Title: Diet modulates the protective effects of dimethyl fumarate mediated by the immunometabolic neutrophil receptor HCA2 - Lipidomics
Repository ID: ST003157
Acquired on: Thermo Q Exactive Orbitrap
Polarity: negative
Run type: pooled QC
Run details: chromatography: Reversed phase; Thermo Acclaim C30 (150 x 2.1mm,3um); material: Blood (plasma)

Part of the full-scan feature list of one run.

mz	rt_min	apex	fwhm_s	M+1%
1619.1964	12.80	1.5e5	26	-
405.1896	12.80	8.0e4	19	-
1647.2311	12.86	7.3e5	17	56
1540.1675	12.86	6.2e5	12	110
849.5949	12.86	6.1e5	26	47
894.6195	12.86	5.0e5	17	54
794.5708	12.86	4.1e5	17	52
820.5495	12.86	4.1e5	17	-
1514.1504	12.86	4.0e5	14	112
756.5567	12.86	3.4e5	14	-
1486.9018	12.86	3.2e5	10	50
1634.2338	12.86	2.8e5	17	135
1766.1475	12.86	2.8e5	10	-
799.6044	12.86	2.6e5	19	-
2502.8353	12.86	2.3e5	20	-
1608.1551	12.86	2.2e5	17	101
834.6971	12.86	2.1e5	16	-
1617.2571	12.86	2.0e5	27	120
840.5739	12.86	1.8e5	22	-
2398.7755	12.86	1.5e5	12	-
1633.2218	12.86	1.4e5	19	-
2518.7748	12.86	1.2e5	14	-
918.5875	12.86	1.2e5	39	-
1835.1348	12.86	1.1e5	19	-
1903.1198	12.86	9.2e4	19	-
832.6742	12.90	8.3e5	20	-
2430.8651	12.90	8.2e5	12	130
2543.7838	12.90	7.0e5	20	153
914.6121	12.90	6.3e5	23	-
2498.8445	12.90	4.7e5	16	169
773.5330	12.90	4.0e5	20	43
1610.1831	12.90	3.4e5	16	98
962.5689	12.90	2.1e5	23	56
438.0984	12.90	1.9e5	28	-
1638.2076	12.90	1.6e5	16	-
1660.2372	12.90	1.6e5	23	-
1746.1579	12.90	1.3e5	26	118
1019.5393	12.90	1.3e5	19	-
2534.7546	12.90	1.2e5	16	-
2424.8126	12.90	8.6e4	12	-
2627.7713	12.90	8.0e4	16	-
778.5775	12.97	4.4e5	29	57
836.5813	12.97	4.0e5	29	57
2611.7656	12.97	3.4e5	19	158
869.6747	12.97	3.0e5	19	49
2566.8365	12.97	2.6e5	16	180
1666.3302	12.97	2.4e5	13	114
1702.2213	12.97	2.2e5	23	121
1678.1694	12.97	2.1e5	23	97
1770.2065	12.97	2.0e5	19	83
1251.7895	12.97	1.9e5	13	-
937.6604	12.97	1.6e5	16	-
1705.1969	12.97	1.4e5	19	111
1080.7852	12.97	1.2e5	19	-
2558.7934	12.97	1.1e5	16	-
1838.1912	12.97	1.0e5	23	101
946.5881	12.97	9.2e4	29	-
991.6348	13.01	7.7e5	22	56
1779.2434	13.01	7.5e5	16	114
1892.1612	13.01	5.5e5	16	97
1847.2280	13.01	3.4e5	16	103
890.5683	13.01	3.4e5	33	53
982.5967	13.01	2.1e5	35	72
2634.8186	13.01	2.0e5	9	123
886.5982	13.01	2.0e5	13	-
2679.7481	13.01	1.8e5	23	138
1773.1728	13.01	1.7e5	26	61
917.5849	13.01	1.7e5	36	-
2703.8065	13.01	1.6e5	16	107
1030.5547	13.01	1.3e5	30	57
1841.1676	13.01	1.0e5	30	101
786.5998	13.01	8.7e4	13	-
908.6395	13.07	5.5e5	19	72
1059.6220	13.07	3.9e5	28	57
958.5565	13.07	2.9e5	30	42
1960.1463	13.07	2.6e5	30	109
1046.5249	13.07	2.3e5	30	-
1050.5871	13.07	2.0e5	22	94
1915.2199	13.07	1.6e5	16	114
2747.7373	13.07	1.3e5	13	117
2096.1225	13.07	1.2e5	16	88
985.5735	13.07	1.2e5	30	54
2030.1444	13.07	1.2e5	13	-
1098.5417	13.07	1.0e5	19	-
1012.6063	13.07	6.7e4	22	-
976.6297	13.07	6.6e4	13	-
1172.5454	13.12	5.7e5	28	57
1127.6098	13.12	1.9e5	25	57
1026.5440	13.12	1.7e5	25	58
1308.5208	13.12	1.7e5	31	64
1114.5126	13.12	1.6e5	26	43
1118.5757	13.12	1.5e5	28	55
2028.1317	13.12	1.4e5	16	-
1094.5286	13.12	1.4e5	22	45
1186.5646	13.12	1.3e5	25	-
1053.5607	13.12	1.2e5	33	55
1182.4994	13.12	1.0e5	19	-
1195.6006	13.12	9.1e4	28	-
892.6431	13.12	8.3e4	16	-
1646.2306	13.17	3.1e5	13	-
1211.8018	13.17	3.1e5	16	65
1240.5325	13.17	3.0e5	30	62
718.5403	13.17	1.9e5	12	-
1782.2048	13.17	1.9e5	16	106
1165.7964	13.17	1.8e5	13	69
709.5542	13.17	1.6e5	9	-
1548.8780	13.17	1.4e5	13	86
1121.5470	13.17	1.1e5	28	52
1376.5092	13.17	1.1e5	33	64
829.5841	13.17	6.0e4	30	-
1148.5827	13.17	5.9e4	24	-
1322.5406	13.17	5.7e4	26	-
798.6038	13.23	8.3e5	19	51
796.5501	13.23	4.9e5	16	48
1714.2156	13.23	2.3e5	13	-
864.5365	13.23	2.1e5	12	48
1618.2635	13.23	1.6e5	13	-
932.5248	13.23	1.6e5	12	-
1850.1916	13.23	1.6e5	16	94
872.6396	13.23	1.5e5	22	35
1685.2433	13.23	1.3e5	16	97
1918.1853	13.23	1.1e5	16	90
1753.2318	13.23	1.0e5	16	101
1672.2454	13.23	9.8e4	16	-
928.5708	13.23	9.7e4	16	70
1740.2340	13.23	9.3e4	12	85
940.6310	13.23	9.2e4	25	-
1254.5525	13.23	8.5e4	23	-
1822.2225	13.23	8.2e4	12	-
1808.2190	13.23	8.0e4	18	92
1986.1699	13.23	7.7e4	19	114
818.6229	13.23	7.1e4	15	-
934.6168	13.23	7.0e4	18	55
1008.6181	13.23	7.0e4	15	-
2055.1674	13.23	6.3e4	19	-
1298.4902	13.23	5.2e4	20	-
994.6019	13.28	8.5e5	41	57
1062.5884	13.28	6.3e5	21	52
965.6217	13.28	5.3e5	19	58
866.6292	13.28	5.1e5	19	50
1130.5769	13.28	3.8e5	41	61
844.5498	13.28	3.7e5	15	46
950.6133	13.28	3.6e5	19	50
1033.6094	13.28	3.5e5	18	58
790.6010	13.28	2.3e5	15	-
1101.5974	13.28	2.1e5	18	52
1018.6028	13.28	1.8e5	18	51
980.5253	13.28	1.3e5	12	-
771.5767	13.28	1.2e5	19	-
1086.5897	13.28	1.1e5	18	54
913.5407	13.28	9.9e4	9	-
1000.5110	13.28	9.6e4	12	-
1052.5563	13.28	8.1e4	42	-
1076.6054	13.28	7.6e4	15	-
1154.5762	13.28	7.5e4	18	62
819.6197	13.28	7.3e4	15	-
1144.5943	13.28	6.5e4	18	-
1079.5792	13.28	6.2e4	17	-
955.5897	13.28	5.9e4	15	-
1120.5429	13.28	5.7e4	41	-
992.5857	13.28	4.7e4	32	-
1390.5299	13.28	4.2e4	26	-
777.4736	13.33	2.1e5	12	48
767.4450	13.33	2.0e5	12	38
1169.5857	13.33	1.6e5	18	63
1237.5728	13.33	8.7e4	18	-
898.5837	13.33	7.9e4	104	-
823.6137	13.33	4.9e4	12	-
1373.5501	13.33	4.7e4	12	-
812.5461	13.38	5.0e5	17	48
880.5335	13.38	2.5e5	14	48
948.5212	13.38	2.0e5	14	49
1016.5088	13.38	1.2e5	14	-
891.6032	13.38	1.1e5	14	-
824.6207	13.38	8.7e4	42	62
881.6802	13.38	8.4e4	14	-
934.6603	13.38	7.9e4	15	50
821.6178	13.38	5.5e4	25	-
966.5714	13.38	5.5e4	92	-
1257.5228	13.38	5.2e4	34	-
1220.4691	13.38	4.5e4	10	-
1152.4833	13.38	4.3e4	10	-
850.5641	13.38	3.6e4	59	-
1468.8936	13.43	7.0e5	13	85
838.6003	13.43	4.3e5	15	53
1456.8935	13.43	3.5e5	15	81
1536.8811	13.43	1.1e5	13	-
1444.4970	13.43	6.6e4	29	-
974.5766	13.43	5.9e4	15	52
1512.4878	13.43	4.8e4	21	-
1538.8864	13.43	4.8e4	10	-
888.6133	13.43	4.7e4	13	-
1580.4744	13.43	3.8e4	17	-
842.6319	13.47	6.0e5	21	50
868.6476	13.47	3.5e5	19	-
722.5165	13.47	2.3e5	12	43
1381.8619	13.47	1.9e5	17	82
940.6844	13.47	1.6e5	12	58
896.6874	13.47	1.4e5	12	65
790.5764	13.47	1.2e5	12	50
